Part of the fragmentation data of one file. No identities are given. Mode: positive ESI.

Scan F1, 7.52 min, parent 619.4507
540.0062 | 100.0
558.0197 | 53.5
477.9931 | 50.4
289.9466 | 28.5
331.9550 | 26.4
455.9879 | 25.8
475.9931 | 22.5
393.9718 | 21.0
413.9771 | 20.4
457.9916 | 15.3
290.9208 | 14.7
395.9652 | 14.1
290.0111 | 13.8
541.0165 | 13.5
415.9693 | 12.6
230.9278 | 12.0
354.9388 | 11.7
529.2428 | 11.4
225.1032 | 11.1
272.9404 | 11.1
269.9400 | 10.8
617.3904 | 10.8
204.9649 | 10.5
316.9428 | 9.9
332.8576 | 9.9
351.9611 | 9.9
108.0012 | 9.6
287.9459 | 9.6
311.9425 | 9.6
373.9525 | 9.6
498.0015 | 9.6
233.0197 | 9.0
266.9431 | 9.0
267.9964 | 9.0
308.9460 | 9.0
559.0270 | 9.0

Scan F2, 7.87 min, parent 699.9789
699.9770 | 100.0
233.1778 | 13.9
184.0749 | 12.8
170.0231 | 11.1
123.0934 | 10.2
448.3116 | 10.2
198.9755 | 9.7
175.1353 | 9.4
587.5418 | 9.4
162.9953 | 9.1
505.3209 | 9.1
635.3774 | 9.1
295.9045 | 8.8
317.9824 | 8.5
545.3811 | 8.0
331.2106 | 7.7
255.1567 | 5.7

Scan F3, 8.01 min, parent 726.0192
117.0899 | 100.0
233.1586 | 47.5
235.1474 | 37.5
147.1055 | 35.8
447.2861 | 35.8
215.1527 | 32.5
371.2422 | 31.7
505.8224 | 29.2
184.8782 | 28.3
195.9710 | 28.3
410.3831 | 28.3
506.3349 | 28.3
115.0713 | 27.5
129.0883 | 27.5
285.1281 | 27.5
426.9295 | 27.5
381.1545 | 26.7
140.9659 | 25.8
101.0952 | 25.0
252.8791 | 25.0
291.2131 | 25.0
299.0655 | 24.2
313.1883 | 24.2
415.8444 | 24.2
680.4369 | 24.2
487.3223 | 21.7
365.1279 | 20.8
175.1322 | 19.2
429.2924 | 19.2
587.5619 | 17.5

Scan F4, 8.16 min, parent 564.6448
564.6403 | 100.0
310.3104 | 45.7
282.2794 | 41.0
311.3160 | 14.5
281.3008 | 10.6
327.3401 | 10.6
299.3116 | 10.1
283.2846 | 9.6
309.3244 | 9.3
283.2602 | 8.7
562.3289 | 5.9
143.1042 | 5.2
255.1259 | 5.2
294.9801 | 5.1
298.3463 | 4.9
197.2329 | 4.6
265.1045 | 4.6
427.2831 | 4.6
97.1066 | 4.5
183.0602 | 4.5
224.8760 | 4.5
561.4105 | 4.5
328.3294 | 3.6
282.2263 | 3.5
515.3154 | 3.2

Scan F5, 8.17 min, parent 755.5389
233.1746 | 100.0
117.0910 | 83.7
175.1348 | 64.1
487.3244 | 53.3
563.3987 | 47.8
237.1210 | 45.7
651.4196 | 45.7
429.2718 | 42.4
449.3491 | 41.3
737.5072 | 40.2
184.0774 | 38.0
371.2414 | 38.0
750.0366 | 37.0
507.5792 | 35.9
750.4838 | 34.8
506.3327 | 33.7
669.9231 | 33.7
132.9862 | 32.6
281.2472 | 32.6
295.8974 | 32.6
373.8569 | 32.6
267.1138 | 31.5
389.2475 | 27.2
313.1964 | 26.1
603.4003 | 26.1
753.4843 | 22.8

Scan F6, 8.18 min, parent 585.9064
429.2924 | 100.0
261.1538 | 79.1
374.9088 | 66.1
123.0425 | 58.1
354.2261 | 54.8
117.0901 | 53.2
395.2592 | 53.2
195.9652 | 51.6
162.9647 | 50.0
175.1348 | 50.0
184.8889 | 50.0
253.9313 | 50.0
225.0732 | 48.4

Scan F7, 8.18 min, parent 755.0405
117.0909 | 100.0
175.1343 | 72.5
371.2346 | 47.2
447.2904 | 40.9
233.1763 | 33.9
487.3266 | 33.1
229.1336 | 30.7
291.2570 | 28.3
389.2584 | 28.3
135.0773 | 26.8
603.4122 | 26.8
186.1230 | 26.0
291.2177 | 26.0
81.0310 | 25.2
369.2008 | 24.4
753.4654 | 24.4
215.1408 | 23.6
303.1591 | 23.6
384.8370 | 23.6
408.3077 | 23.6
429.2733 | 21.3
176.1375 | 20.5
313.2009 | 20.5
753.3360 | 19.7
752.4793 | 18.9
255.1537 | 15.7

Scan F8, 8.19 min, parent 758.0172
758.0184 | 100.0
233.1706 | 22.3
756.4883 | 12.8
357.8760 | 8.6
125.0186 | 8.1
175.1348 | 8.1
137.0845 | 7.7
157.1026 | 7.7
283.2646 | 7.4
670.4437 | 7.4
255.0566 | 7.2
314.1197 | 7.2
457.8357 | 7.2
117.0923 | 6.8
270.9599 | 6.8
285.0942 | 6.8
184.0712 | 6.1
314.2019 | 6.1
564.3803 | 5.9
313.2046 | 5.0
621.4164 | 5.0

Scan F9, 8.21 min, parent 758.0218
758.0193 | 100.0
175.1347 | 14.5
233.1721 | 13.7
447.2890 | 13.7
313.1992 | 12.9
756.5140 | 12.9
699.7937 | 11.3
371.2393 | 11.0
105.0762 | 10.7
679.4535 | 10.5
513.4059 | 10.2
173.0799 | 9.7
487.3209 | 9.7
479.9690 | 9.4
324.9015 | 8.6
311.3025 | 8.3
411.3838 | 8.3
506.3596 | 8.0
117.0882 | 7.5
389.2456 | 7.5
283.2660 | 7.2
299.0580 | 7.0
226.9572 | 6.7
461.2498 | 6.2
177.1160 | 5.6
563.3758 | 5.6
737.4935 | 5.6

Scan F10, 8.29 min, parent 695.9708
87.0432 | 100.0
675.4514 | 68.3
414.2486 | 35.7
203.1292 | 34.1
417.2335 | 34.1
646.4230 | 33.3
157.1219 | 32.5
341.1986 | 31.0
692.4827 | 29.4
144.1017 | 27.8
269.1306 | 27.8
675.9416 | 27.8
145.0897 | 27.0
273.0949 | 25.4
117.0893 | 24.6
678.5898 | 24.6
196.0238 | 23.8
261.9526 | 23.8
303.1766 | 23.8
346.7920 | 23.8
413.2764 | 23.8
521.4602 | 23.8
602.4785 | 23.8
99.0795 | 22.2
175.1337 | 21.4
399.2380 | 20.6
279.1831 | 19.8
311.2902 | 19.0
359.2157 | 19.0
689.4514 | 18.2
475.2843 | 16.7
649.4178 | 16.7
429.2777 | 15.9

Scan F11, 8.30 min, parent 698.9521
698.9531 | 100.0
675.9468 | 23.1
341.1974 | 20.4
675.4578 | 15.6
674.4927 | 15.3
123.1133 | 13.9
676.4698 | 12.6
392.9151 | 12.2
531.2511 | 12.2
427.9214 | 11.9
559.3646 | 11.9
203.1307 | 11.6
291.2231 | 11.6
393.2546 | 11.2
417.2495 | 11.2
198.0869 | 10.9
233.0753 | 10.5
383.2021 | 10.5
399.2364 | 10.5
521.3011 | 10.5
624.2823 | 10.5
87.0288 | 10.2
487.3311 | 10.2
87.0417 | 9.5
457.2808 | 8.5
475.2849 | 7.8
429.2880 | 7.5

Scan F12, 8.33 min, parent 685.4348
685.4335 | 100.0
184.8916 | 12.2
606.5619 | 11.3
300.0716 | 10.4
200.0988 | 8.4
422.1244 | 8.1
520.2557 | 8.1
179.0889 | 7.9
457.8869 | 7.9
212.0384 | 7.5
474.6698 | 7.5
262.1492 | 7.0
553.3354 | 7.0
253.9355 | 6.1
299.0595 | 6.1
609.4021 | 5.9

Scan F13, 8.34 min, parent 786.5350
786.5370 | 100.0
117.0907 | 25.9
175.1339 | 13.5
233.1709 | 11.8
199.1056 | 9.4
784.4269 | 8.8
629.7524 | 8.0
783.5348 | 8.0
313.2001 | 7.3
115.0776 | 6.5
487.3234 | 6.5
212.9238 | 6.3
387.2670 | 6.3
488.2459 | 6.3
349.2551 | 6.1
255.1711 | 5.9
263.9548 | 5.7
447.2566 | 5.7
563.3879 | 5.7
641.3089 | 5.7
447.2970 | 5.3
184.0734 | 5.1
621.4211 | 5.1
372.2495 | 4.9
124.0850 | 4.5
371.2394 | 4.3
545.3638 | 4.3

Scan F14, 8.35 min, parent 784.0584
117.0904 | 100.0
233.1736 | 65.9
175.1323 | 62.0
234.1728 | 53.5
313.2028 | 45.7
184.0636 | 40.3
389.2459 | 39.5
506.3382 | 37.2
245.1642 | 34.1
99.0829 | 33.3
301.8153 | 31.0
263.9644 | 29.5
447.2849 | 27.9
398.9380 | 27.1
118.0944 | 26.4
389.2181 | 26.4
466.2557 | 26.4
112.1399 | 25.6
125.0587 | 25.6
177.1700 | 25.6
289.8822 | 25.6
505.3374 | 25.6
87.0455 | 24.8
448.3071 | 24.8
124.0843 | 24.0
181.0852 | 24.0
273.1772 | 24.0
331.2208 | 24.0
393.1914 | 23.3
429.2750 | 23.3
500.9742 | 23.3
545.3593 | 23.3
291.2204 | 20.9
607.3455 | 20.9

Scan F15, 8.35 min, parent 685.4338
685.4328 | 100.0
299.0652 | 8.7
398.2243 | 7.5
169.0843 | 7.1
300.0535 | 7.1
317.8721 | 6.9
161.0866 | 6.7
331.0867 | 6.1
683.3968 | 6.1
609.4026 | 6.0

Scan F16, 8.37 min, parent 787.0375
787.0404 | 100.0
117.0929 | 34.2
175.1356 | 18.0
184.0732 | 16.6
785.5331 | 15.5
124.0884 | 14.9
226.9564 | 13.8
461.2682 | 12.2
200.9589 | 11.0
118.0956 | 10.5
186.1258 | 10.2
659.8179 | 10.2
259.0342 | 9.9
785.4090 | 9.9
145.1027 | 9.7
273.6975 | 9.7
601.4671 | 9.7
255.1292 | 9.4
125.0801 | 9.1
217.0965 | 9.1
429.2736 | 9.1
505.3355 | 9.1
483.3125 | 8.8
175.0347 | 8.6
212.1370 | 8.6
424.8251 | 8.6
447.2896 | 8.6
696.0901 | 8.6
233.0358 | 8.3
233.1715 | 8.3
235.0618 | 8.3
417.2208 | 8.3
313.1943 | 7.5
545.3635 | 7.5
177.1354 | 6.9
679.4692 | 6.6

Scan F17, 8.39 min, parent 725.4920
725.4904 | 100.0
87.0424 | 80.9
685.4322 | 38.9
255.1567 | 27.0
159.1385 | 26.3
675.7393 | 25.1
611.7076 | 24.5
258.1598 | 24.0
298.0147 | 24.0
515.3163 | 24.0
317.8791 | 23.4
203.1308 | 22.8
146.0951 | 22.2
233.1724 | 22.2
591.3753 | 22.2
704.4791 | 22.2
131.0922 | 19.8
417.2480 | 19.8
707.4647 | 19.8
430.3015 | 19.2
686.4383 | 19.2
72.9996 | 18.6
99.0750 | 18.6
417.2816 | 18.6
489.2803 | 18.6
495.2565 | 18.6
496.2737 | 18.6
499.9227 | 18.6
639.3939 | 18.6
711.3568 | 18.6
176.1350 | 18.0
497.2591 | 18.0
552.3189 | 18.0

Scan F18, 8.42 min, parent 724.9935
87.0432 | 100.0
685.4299 | 69.3
203.1269 | 56.4
686.4443 | 56.4
707.4517 | 34.4
233.1723 | 33.7
175.1298 | 32.5
261.1704 | 31.9
607.3823 | 29.4
723.4114 | 27.0
411.2708 | 25.8
649.4109 | 25.1
325.1851 | 23.9
687.4559 | 23.9
651.4247 | 22.7
704.4783 | 22.7
96.0908 | 22.1
117.0643 | 20.9
573.3447 | 20.9
89.0524 | 20.3
221.0757 | 20.3
332.9591 | 20.3
396.1902 | 20.3
420.8937 | 20.3
574.3134 | 20.3
204.1360 | 19.6
704.7914 | 19.6
115.0733 | 19.0
176.1324 | 19.0
243.0639 | 19.0
306.9713 | 19.0
341.0823 | 19.0
525.3646 | 19.0
99.0832 | 18.4
145.0835 | 18.4
417.2462 | 18.4

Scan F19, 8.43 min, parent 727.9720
727.9730 | 100.0
87.0435 | 22.7
184.8896 | 22.4
726.1710 | 18.6
686.4384 | 15.2
725.4899 | 14.7
685.4431 | 13.3
204.1339 | 11.6
115.0743 | 11.1
359.2122 | 11.1
406.8203 | 10.8
80.9253 | 10.5
725.9879 | 10.5
200.9617 | 10.0
466.2127 | 9.7
685.3764 | 9.7
704.4610 | 9.7
725.8285 | 9.7
89.0580 | 9.4
255.1578 | 9.4
335.8579 | 9.4
592.3794 | 9.4
321.2219 | 9.1
704.9716 | 9.1
90.9777 | 8.9
345.2177 | 8.9
631.4026 | 8.9
295.9016 | 8.6
611.0529 | 8.6
107.9680 | 8.3
403.7933 | 8.3
531.3106 | 8.3
705.4609 | 8.3
725.7700 | 8.3

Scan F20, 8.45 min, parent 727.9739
727.9736 | 100.0
685.4339 | 33.3
87.0423 | 22.7
726.1659 | 21.6
686.4376 | 20.4
704.4560 | 20.4
341.1913 | 18.8
364.2168 | 18.8
646.4333 | 18.0
725.8253 | 16.5
417.2491 | 15.7
287.1762 | 14.9
725.4854 | 14.9
193.0824 | 14.5
468.2835 | 14.5
687.4377 | 13.3
707.4505 | 13.3
323.9547 | 12.9
387.2123 | 12.9
541.2768 | 12.9
612.8613 | 12.9
87.0641 | 12.5
319.2229 | 12.5
399.2402 | 12.5
725.5303 | 12.2
203.0677 | 11.8
255.1070 | 11.8
344.8849 | 11.8
445.2345 | 11.8
650.4326 | 10.6
515.3230 | 10.2
705.4626 | 9.8

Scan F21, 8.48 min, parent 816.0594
816.0612 | 100.0
117.0900 | 23.7
175.1310 | 14.6
233.1795 | 9.8
661.4417 | 9.4
157.1227 | 9.2
244.1613 | 8.3
505.3566 | 8.3
184.0478 | 7.8
423.1932 | 7.6
695.0294 | 7.4
371.2350 | 7.2
446.7275 | 7.2
184.0724 | 7.0
279.0641 | 7.0
282.0461 | 7.0
331.2065 | 7.0
471.9276 | 7.0
546.3712 | 7.0
814.0336 | 7.0
291.2028 | 6.8
444.9362 | 6.8
561.2834 | 6.8
737.4937 | 6.3
299.0794 | 6.1
389.2426 | 5.9
295.8949 | 5.4
814.5414 | 5.4
685.4322 | 5.2
795.5382 | 5.0
813.4665 | 5.0
313.2034 | 4.6

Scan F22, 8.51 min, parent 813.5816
233.1783 | 100.0
175.1345 | 86.5
291.2182 | 57.1
299.0634 | 57.1
117.0907 | 54.9
563.3736 | 53.4
186.1312 | 39.8
505.3205 | 36.1
234.1571 | 33.8
679.9340 | 33.1
588.5459 | 30.8
621.4045 | 30.8
406.7600 | 29.3
154.0994 | 28.6
389.2530 | 28.6
125.0721 | 27.8
490.3382 | 27.8
397.8766 | 27.1
603.3852 | 27.1
447.2704 | 25.6
620.4071 | 24.8
163.0003 | 24.1
212.0413 | 24.1
215.1402 | 24.1
255.1650 | 24.1
293.2247 | 24.1
311.2884 | 24.1
429.2753 | 24.1
811.4273 | 24.1
226.9563 | 23.3
309.2259 | 23.3
313.1953 | 23.3
203.1612 | 22.6
407.2941 | 22.6
488.2635 | 22.6
509.2361 | 22.6

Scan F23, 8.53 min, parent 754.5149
87.0436 | 100.0
203.1269 | 45.9
117.0891 | 33.8
319.2138 | 26.6
273.1672 | 24.6
281.0517 | 23.7
690.4557 | 22.2
166.0938 | 21.7
300.0604 | 21.3
417.3509 | 19.8
475.2904 | 18.8
258.1567 | 17.9
261.1710 | 17.9
184.0747 | 17.4
457.2756 | 16.4
204.1331 | 15.9
233.1721 | 15.9
313.1428 | 15.9
439.2373 | 15.9
272.1610 | 15.0
285.8109 | 15.0
293.1258 | 15.0
356.0661 | 15.0
89.0580 | 14.5
115.0776 | 14.5
196.8667 | 14.5
295.8895 | 14.5

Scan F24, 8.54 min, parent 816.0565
816.0618 | 100.0
291.2230 | 11.9
814.5526 | 11.6
389.2544 | 10.6
505.3300 | 10.6
117.0945 | 9.8
181.0798 | 9.1
277.1080 | 8.8
338.1317 | 8.8
552.6730 | 8.3
171.1101 | 8.1
175.1355 | 8.1
650.0480 | 8.1
726.4462 | 8.1
101.0611 | 7.8
302.2029 | 7.8
402.7044 | 7.8
504.3183 | 7.8
591.2883 | 7.8
814.0843 | 7.8
87.9751 | 7.6
307.1423 | 7.6
331.2191 | 7.6
342.7705 | 7.6
535.3393 | 7.6
543.0571 | 7.6
560.5237 | 7.6
617.5236 | 7.6
678.4341 | 7.6
795.5449 | 7.6
810.2932 | 7.6
813.0939 | 6.8
233.1722 | 6.6
488.3282 | 6.6
176.1418 | 6.3
447.2857 | 6.3

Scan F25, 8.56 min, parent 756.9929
756.9946 | 100.0
359.2000 | 19.5
650.4238 | 19.5
87.0427 | 16.1
203.1312 | 10.7
343.1782 | 9.5
319.2132 | 9.3
485.4117 | 9.1
411.2909 | 8.8
415.2867 | 8.8
317.8828 | 8.6
345.9691 | 8.6
684.3289 | 8.6
399.2414 | 8.1
734.5034 | 8.1
461.2937 | 7.9
536.6163 | 7.9
573.3640 | 7.9
754.3239 | 7.9
182.7801 | 7.7
209.0736 | 7.7
147.1054 | 7.4
203.0988 | 7.4
247.1575 | 7.4
505.3294 | 7.4
591.3598 | 7.4
97.1007 | 7.2
117.0880 | 7.2
287.1254 | 7.2
299.0642 | 7.2
700.7950 | 7.2
88.0536 | 7.0
202.0783 | 7.0
755.2191 | 7.0

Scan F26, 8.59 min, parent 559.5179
559.5146 | 100.0
557.4473 | 5.6
313.1570 | 5.0
190.0092 | 4.8
499.2419 | 4.8
253.0468 | 4.6
195.1048 | 4.5
231.0700 | 4.5
253.9081 | 4.1
515.3270 | 3.9

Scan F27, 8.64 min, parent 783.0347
184.0748 | 100.0
87.0422 | 79.3
203.1277 | 50.0
591.3760 | 40.5
748.4557 | 39.6
764.3937 | 33.6
644.8491 | 31.9
271.0746 | 31.0
302.8333 | 30.2
341.1923 | 30.2
117.0921 | 29.3
195.9764 | 27.6
352.0406 | 27.6
399.1488 | 27.6
531.3519 | 27.6
177.1434 | 26.7
749.1478 | 26.7
141.0911 | 25.9
265.1337 | 25.9
353.1662 | 25.9
649.4167 | 25.9
762.5009 | 25.9
559.5090 | 25.0
291.2119 | 23.3
560.5232 | 22.4
359.2066 | 21.6
261.1702 | 20.7
349.2547 | 20.7

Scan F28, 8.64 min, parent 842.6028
117.0907 | 100.0
233.1748 | 96.2
331.2093 | 71.0
291.2160 | 67.3
175.1331 | 60.7
545.3630 | 57.0
176.1341 | 55.1
619.4131 | 46.7
371.2613 | 43.0
255.1558 | 42.1
186.1238 | 39.3
603.3997 | 39.3
679.4719 | 39.3
305.1770 | 37.4
308.1902 | 37.4
313.1990 | 35.5
447.3184 | 34.6
795.5392 | 34.6
108.0922 | 33.6
201.1622 | 33.6
606.1597 | 33.6
622.4162 | 33.6
797.4763 | 33.6
219.1788 | 32.7
234.1801 | 32.7
427.7525 | 32.7
694.7718 | 32.7
727.2192 | 32.7
184.0882 | 29.9
203.1300 | 29.9
283.1675 | 29.9
471.1533 | 29.9
839.5595 | 29.9
284.0294 | 29.0
563.3853 | 29.0
621.4839 | 29.0

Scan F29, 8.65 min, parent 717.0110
115.0742 | 100.0
157.1230 | 100.0
215.1632 | 100.0
175.1321 | 91.5
645.4510 | 83.1
353.2274 | 79.6
679.4579 | 71.2
99.0889 | 62.7
285.0237 | 59.3
341.1743 | 59.3
585.1159 | 59.3
218.9254 | 57.6
554.8615 | 57.6
127.0733 | 55.9
181.0852 | 55.9
215.0211 | 55.9
345.1473 | 55.9
407.2983 | 55.9
501.8571 | 55.9
553.3474 | 55.9
579.3257 | 55.9
612.9151 | 55.9
506.3417 | 54.2
713.4384 | 54.2
116.0752 | 52.5
273.2067 | 52.5
368.6921 | 52.5
590.7267 | 52.5
372.2453 | 50.8
511.3549 | 50.8
532.4726 | 50.8
715.0820 | 49.1
233.1767 | 47.5
714.8961 | 47.5
447.3035 | 40.7
117.0934 | 35.6

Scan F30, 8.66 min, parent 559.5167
559.5172 | 100.0
184.8809 | 2.0
266.9984 | 1.5
227.0765 | 1.4
553.3666 | 1.4
337.1696 | 1.4
557.4450 | 1.4
80.9468 | 1.3
295.8932 | 1.3
168.0373 | 1.3
103.0711 | 1.2
147.0427 | 1.2
189.0525 | 1.2
255.9443 | 1.2
493.7621 | 1.1
303.3016 | 1.1
284.8176 | 1.0
285.8130 | 0.8
117.0927 | 0.8
169.0328 | 0.8
251.1259 | 0.8

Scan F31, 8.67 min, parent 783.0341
87.0427 | 100.0
203.1276 | 63.1
763.0170 | 29.2
762.5053 | 27.1
475.2806 | 26.2
457.2835 | 25.3
765.5030 | 25.3
591.3775 | 24.9
417.2477 | 24.0
117.0905 | 23.6
291.2184 | 21.9
359.2124 | 21.9
360.2033 | 19.7
319.2069 | 19.3
299.0611 | 18.9
341.1943 | 16.7
197.1101 | 16.3
533.3218 | 16.3
768.8275 | 15.5
778.5487 | 15.5
82.9497 | 15.0
97.0674 | 15.0
205.1454 | 14.6
349.2643 | 14.6
649.4078 | 14.6
116.0818 | 14.2
190.0121 | 14.2
246.1132 | 14.2
723.7923 | 14.2
118.0901 | 13.7
183.1008 | 13.7
204.1300 | 13.7
414.2894 | 13.7
516.2485 | 13.7
559.4670 | 13.7
559.5258 | 13.7

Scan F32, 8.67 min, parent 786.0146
786.0128 | 100.0
203.1270 | 23.7
87.0410 | 21.4
763.0317 | 15.3
476.2856 | 9.2
184.0758 | 8.7
341.1917 | 7.7
559.5173 | 7.3
429.2905 | 7.0
784.0626 | 6.3
221.1391 | 5.8
356.2156 | 5.7
450.7225 | 5.7
475.2888 | 5.7
602.1416 | 5.5
762.9360 | 5.5
766.4963 | 5.4
417.2435 | 5.2
457.2751 | 5.2
545.9618 | 5.2
783.0143 | 5.2
148.0127 | 5.1
244.8433 | 5.1
181.0907 | 4.9
319.2123 | 4.9
433.3311 | 4.9
443.0439 | 4.9
184.0155 | 4.7
301.1655 | 4.7
323.8903 | 4.7
359.2552 | 4.7
415.1938 | 4.7
707.4612 | 4.7
763.5272 | 4.7

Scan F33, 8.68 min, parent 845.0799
845.0850 | 100.0
117.0909 | 17.0
487.3233 | 11.7
233.1727 | 10.4
371.2370 | 10.4
843.5515 | 9.4
559.5206 | 9.2
387.2320 | 8.3
447.2991 | 8.1
843.1011 | 7.9
234.1803 | 7.0
291.2150 | 6.8
123.0382 | 6.1
197.1195 | 6.0
560.5224 | 5.8
256.8180 | 5.7
325.1962 | 5.7
175.1379 | 5.5
206.1384 | 5.5
383.9550 | 5.5
704.5647 | 5.5
191.1310 | 5.3
256.1546 | 5.3
277.9907 | 5.3
283.2750 | 5.3
841.7313 | 5.3
232.9241 | 5.2
313.1997 | 5.2
675.3829 | 5.2
262.2558 | 5.0
563.3377 | 5.0
842.5208 | 5.0
173.1561 | 4.9
176.1383 | 4.9
304.2144 | 4.9
306.1905 | 4.9

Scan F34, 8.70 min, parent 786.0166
786.0177 | 100.0
475.2793 | 15.4
559.5117 | 10.9
319.2059 | 8.4
417.2494 | 8.2
87.0436 | 8.0
765.4882 | 8.0
203.1265 | 7.9
341.1983 | 7.7
534.3309 | 7.5
293.1021 | 6.8
87.9658 | 6.7
175.1309 | 6.5
476.8549 | 6.5
211.0450 | 6.3
148.1217 | 6.2
227.9566 | 6.0
762.4792 | 6.0
777.0433 | 6.0
195.0131 | 5.8
399.2338 | 5.8
735.5026 | 5.8
81.0669 | 5.6
191.0786 | 5.6
495.2410 | 5.6
783.9319 | 5.6
88.0488 | 5.5
762.5287 | 5.5
441.2892 | 5.3
307.1508 | 5.1
561.3069 | 5.1
782.7191 | 5.1
783.7191 | 5.1
784.0312 | 5.1
631.4156 | 5.0

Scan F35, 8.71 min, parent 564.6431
564.6425 | 100.0
282.2774 | 5.0
310.3133 | 4.0
298.3478 | 3.4
561.5184 | 2.2
562.3391 | 2.2
281.2932 | 2.0
311.3377 | 1.9
203.1045 | 1.8
221.0817 | 1.7
80.9468 | 1.7
284.2342 | 1.5
289.2147 | 1.5
297.3312 | 1.5
299.3061 | 1.5
317.8900 | 1.5
175.1238 | 1.4
85.1000 | 1.4
255.1546 | 1.4
277.1379 | 1.4
562.5245 | 1.2
283.2864 | 1.1
309.3250 | 1.1
327.3362 | 1.1
507.2934 | 0.9

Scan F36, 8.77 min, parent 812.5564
87.0430 | 100.0
261.1687 | 43.8
200.1202 | 32.7
203.1282 | 32.7
117.0934 | 30.3
145.0854 | 26.0
707.4557 | 26.0
88.0467 | 25.0
175.1338 | 24.5
204.1366 | 23.1
516.3115 | 22.6
475.2921 | 22.1
341.1847 | 21.6
812.5584 | 19.7
345.2177 | 18.8
417.2457 | 18.8
203.0988 | 17.3
205.1273 | 17.3
192.0846 | 16.8
534.3262 | 16.8
390.9005 | 16.3
255.1645 | 15.9
283.1544 | 15.9
357.1809 | 15.9
533.3280 | 15.9
542.3381 | 15.9
147.0185 | 15.4
155.0725 | 15.4
269.1273 | 15.4
435.2979 | 15.4
543.4841 | 15.4

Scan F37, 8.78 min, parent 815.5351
815.5382 | 100.0
87.0432 | 24.3
203.1270 | 15.8
359.2059 | 10.8
689.4578 | 9.3
133.0919 | 8.5
183.2112 | 8.1
769.0258 | 7.9
101.0983 | 7.7
417.2505 | 7.7
233.1747 | 7.5
497.8946 | 7.5
157.0328 | 7.3
291.2129 | 7.1
113.0613 | 6.8
510.2073 | 6.8
545.3846 | 6.8
588.5170 | 6.8
591.3787 | 6.8
101.0611 | 6.6
317.2054 | 6.6
385.9122 | 6.6
812.5472 | 6.6
174.7845 | 6.4
590.3445 | 6.4
732.0714 | 6.4
813.8571 | 6.4
158.9728 | 6.2
275.0136 | 6.2
300.7818 | 6.2
522.1971 | 6.2
547.4002 | 6.2
765.4957 | 6.0

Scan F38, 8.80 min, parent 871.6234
117.0903 | 100.0
389.2542 | 63.1
233.1743 | 51.8
835.5784 | 41.8
175.1315 | 41.1
447.2898 | 37.6
255.1546 | 32.6
186.1122 | 29.1
505.3413 | 28.4
343.1061 | 27.0
737.4974 | 27.0
563.3744 | 26.2
115.0765 | 25.5
231.1729 | 25.5
292.2144 | 24.8
396.2498 | 24.8
254.2489 | 24.1
467.3228 | 24.1
561.4295 | 24.1
233.1473 | 23.4
299.0567 | 23.4
319.9063 | 23.4
559.5198 | 23.4
202.9059 | 22.0
566.8264 | 22.0
603.4127 | 22.0
729.6274 | 22.0
867.5497 | 22.0
282.9732 | 21.3
611.4716 | 21.3
837.4724 | 21.3
853.6865 | 21.3
176.1366 | 20.6
487.3237 | 20.6

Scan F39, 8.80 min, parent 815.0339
815.0328 | 100.0
87.0430 | 30.7
203.1273 | 12.0
592.3737 | 8.2
255.1568 | 8.0
457.2832 | 7.5
117.0912 | 7.1
399.2365 | 6.9
533.3276 | 6.8
206.1355 | 5.9
258.1600 | 5.7
280.8701 | 5.5
195.0131 | 5.3
249.1622 | 5.3
285.1011 | 5.1
234.1711 | 5.0
417.2486 | 5.0
612.9153 | 5.0
158.9653 | 4.8
300.0620 | 4.8
88.0517 | 4.7
82.9369 | 4.6
243.2068 | 4.6
371.2366 | 4.6
559.5154 | 4.6
332.2220 | 4.4
515.3268 | 4.4
708.4429 | 4.4
341.1911 | 4.3
359.2042 | 4.3
812.5451 | 4.3
184.8781 | 4.2
233.1574 | 4.2

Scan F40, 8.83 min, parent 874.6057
874.6024 | 100.0
873.0887 | 48.8
872.5904 | 45.2
175.1331 | 34.7
116.0775 | 32.0
233.1783 | 32.0
117.0895 | 27.4
545.3573 | 26.5
396.9759 | 22.4
621.4067 | 22.4
371.2452 | 20.1
719.4915 | 19.2
380.2726 | 18.7
866.8878 | 17.3
423.1566 | 16.9
582.5807 | 16.4
186.1205 | 16.0
447.2902 | 16.0
503.3176 | 16.0
564.3878 | 16.0
429.2764 | 15.5
777.5380 | 15.5
244.1676 | 15.1
695.7283 | 15.1
113.0974 | 14.6
452.7924 | 14.2
872.7669 | 14.2
299.0589 | 13.7
412.2249 | 13.7
698.2834 | 13.7
738.4935 | 13.7
796.5496 | 13.7
313.2059 | 13.2
565.3989 | 13.2
390.2581 | 12.8
115.0723 | 12.3

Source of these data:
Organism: Homo sapiens
Mass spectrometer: maXis
Material: axilla skin swab
Method: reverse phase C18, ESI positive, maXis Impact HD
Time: clinic visit
Extract: methanol 100%
Clinical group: transplant recipients, chronic illness
Treatment: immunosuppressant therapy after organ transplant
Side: Left
Title: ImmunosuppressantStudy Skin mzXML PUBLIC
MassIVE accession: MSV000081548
